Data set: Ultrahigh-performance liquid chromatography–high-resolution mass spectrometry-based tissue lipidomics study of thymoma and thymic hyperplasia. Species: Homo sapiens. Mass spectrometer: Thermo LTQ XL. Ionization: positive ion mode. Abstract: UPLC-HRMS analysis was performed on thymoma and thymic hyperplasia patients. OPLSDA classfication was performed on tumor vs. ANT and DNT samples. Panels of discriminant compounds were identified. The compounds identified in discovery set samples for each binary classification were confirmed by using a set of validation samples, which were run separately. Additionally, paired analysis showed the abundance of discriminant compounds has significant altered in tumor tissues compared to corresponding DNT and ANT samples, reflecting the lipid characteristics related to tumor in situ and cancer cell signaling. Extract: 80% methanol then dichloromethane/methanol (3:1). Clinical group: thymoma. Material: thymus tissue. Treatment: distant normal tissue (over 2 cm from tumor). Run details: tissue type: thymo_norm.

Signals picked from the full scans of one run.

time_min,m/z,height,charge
2.78,656.542,3.3e3,-
2.82,596.507,9.8e3,1
2.82,138.054,7.1e3,-
2.82,684.538,3.7e3,1
2.82,670.559,3.0e3,-
2.82,520.434,2.4e3,-
2.84,856.647,2.9e3,-
2.86,628.512,1.4e4,1
2.86,772.545,1.1e4,1
2.86,488.392,4.9e3,1
2.86,790.555,3.9e3,-
2.86,696.574,3.7e3,-
2.86,656.506,2.9e3,-
2.86,484.285,2.6e3,-
2.88,475.355,1.8e4,1
2.88,489.219,4.8e3,-
2.88,840.616,2.8e3,-
2.89,196.785,6.1e3,-
2.89,415.298,5.6e3,-
2.89,502.314,4.1e3,-
2.89,385.349,4.0e3,-
2.89,682.360,3.7e3,-
2.89,713.621,3.5e3,1
2.89,698.517,3.1e3,-
2.89,236.167,2.6e3,-
2.91,649.658,2.7e4,1
2.91,549.277,2.9e3,-
2.93,355.367,2.2e4,1
2.93,167.012,1.9e4,-
2.93,312.325,1.0e4,-
2.93,552.481,8.9e3,1
2.93,668.543,2.6e3,-
2.93,653.562,2.5e3,-
2.95,383.398,2.6e4,1
2.95,304.299,6.4e3,-
2.95,624.537,4.1e3,-
2.95,198.677,3.5e3,-
2.97,446.373,7.7e3,-
2.97,612.516,3.1e3,-
2.97,794.691,2.4e3,-
